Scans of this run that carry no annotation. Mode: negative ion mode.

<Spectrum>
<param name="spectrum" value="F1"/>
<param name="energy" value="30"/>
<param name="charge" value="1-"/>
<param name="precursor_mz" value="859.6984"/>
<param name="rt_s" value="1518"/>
<masses>799.6751 168.0439 78.9593 255.2329 800.6746 227.9713 497.4799 375.3370 844.9552 144.1348</masses>
<heights>999 970 366 207 175 48 42 40 40 39</heights>
</Spectrum>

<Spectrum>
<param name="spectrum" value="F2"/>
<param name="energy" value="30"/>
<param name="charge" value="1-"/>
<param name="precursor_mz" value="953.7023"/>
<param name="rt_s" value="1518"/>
<masses>112.9867 825.6893</masses>
<heights>999 104</heights>
</Spectrum>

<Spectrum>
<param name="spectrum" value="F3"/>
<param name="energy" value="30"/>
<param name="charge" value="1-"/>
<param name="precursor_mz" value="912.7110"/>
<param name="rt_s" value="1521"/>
<masses>295.2648 267.2329 255.2328 279.2333 281.2490 512.1544 227.8913 168.0446 78.9594 128.0698</masses>
<heights>999 686 661 617 190 149 148 136 119 113</heights>
</Spectrum>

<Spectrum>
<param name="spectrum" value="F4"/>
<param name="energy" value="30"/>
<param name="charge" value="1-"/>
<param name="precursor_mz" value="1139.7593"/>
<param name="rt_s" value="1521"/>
<masses>152.9968 281.2488 255.2332 78.9594 417.2408 409.2367 171.0071 435.2527</masses>
<heights>999 396 290 182 85 79 42 37</heights>
</Spectrum>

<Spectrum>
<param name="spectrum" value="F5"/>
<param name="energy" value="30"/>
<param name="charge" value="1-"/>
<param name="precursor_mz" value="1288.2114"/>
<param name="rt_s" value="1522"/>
<masses>620.6008 364.3587 1186.1959 145.1094 823.4484 947.6398 517.1622</masses>
<heights>999 463 115 106 104 101 93</heights>
</Spectrum>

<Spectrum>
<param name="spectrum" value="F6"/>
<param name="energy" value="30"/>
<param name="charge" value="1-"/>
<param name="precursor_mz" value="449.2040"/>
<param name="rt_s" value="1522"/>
<masses>69.1020 69.1000 305.0026 121.1575 415.9918 80.9378 302.7362 126.9610</masses>
<heights>999 350 196 187 162 155 152 149</heights>
</Spectrum>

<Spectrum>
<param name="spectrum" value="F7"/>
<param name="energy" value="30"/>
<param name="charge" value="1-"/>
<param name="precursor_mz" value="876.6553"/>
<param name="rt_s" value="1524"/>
<masses>329.2489 367.3585 140.0128 285.2594 330.2525 196.0385 564.4026</masses>
<heights>999 631 123 81 73 70 32</heights>
</Spectrum>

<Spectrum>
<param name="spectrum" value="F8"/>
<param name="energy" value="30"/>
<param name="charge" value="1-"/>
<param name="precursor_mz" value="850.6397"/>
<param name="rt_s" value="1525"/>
<masses>303.2333 367.3586 259.2431 140.0128 196.0387 304.2365 564.4048 368.3623 78.9595</masses>
<heights>999 647 100 84 75 67 35 33 30</heights>
</Spectrum>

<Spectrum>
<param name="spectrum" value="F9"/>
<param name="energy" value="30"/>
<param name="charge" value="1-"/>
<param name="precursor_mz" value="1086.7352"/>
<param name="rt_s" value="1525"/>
<masses>112.9867 89.0252 101.0254 113.0256 648.6321 814.6541 243.0490 119.0359 179.0570 815.6468</masses>
<heights>999 106 92 91 76 40 39 37 35 31</heights>
</Spectrum>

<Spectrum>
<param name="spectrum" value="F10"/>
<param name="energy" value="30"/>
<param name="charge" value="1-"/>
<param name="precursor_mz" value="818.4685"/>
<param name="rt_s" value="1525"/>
<masses>351.2024 293.1254 266.2840 491.3925 227.8055 449.3614</masses>
<heights>999 937 874 856 851 832</heights>
</Spectrum>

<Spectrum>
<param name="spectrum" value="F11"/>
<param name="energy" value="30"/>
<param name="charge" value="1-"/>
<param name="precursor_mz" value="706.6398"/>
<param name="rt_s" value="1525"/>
<masses>437.9129 323.8279 227.8486 278.1343 213.8377 415.4054 59.0726 224.1687 227.8341 166.8168</masses>
<heights>999 975 951 920 904 875 870 867 860 849</heights>
</Spectrum>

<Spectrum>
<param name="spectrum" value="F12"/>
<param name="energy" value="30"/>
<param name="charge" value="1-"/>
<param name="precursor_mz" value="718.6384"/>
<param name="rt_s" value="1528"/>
<masses>541.7116 209.2492 196.0085 265.3179 201.8985 138.9583 132.8972 220.8645</masses>
<heights>999 959 899 858 837 834 763 739</heights>
</Spectrum>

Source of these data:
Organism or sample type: Homo sapiens
Mass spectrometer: Thermo Q Exactive Orbitrap
Sample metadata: material: pancreatic cancer cells; extract: methanol/MTBE/water lipid extraction (upper MTBE phase); strain: MiaPaCa-2; chromatography: Reversed phase; Cadenza CD-C18 HPLC column (3.0 μm) 2.0 mm i.d. x 150 mm length (Imtakt, CD025)
Title: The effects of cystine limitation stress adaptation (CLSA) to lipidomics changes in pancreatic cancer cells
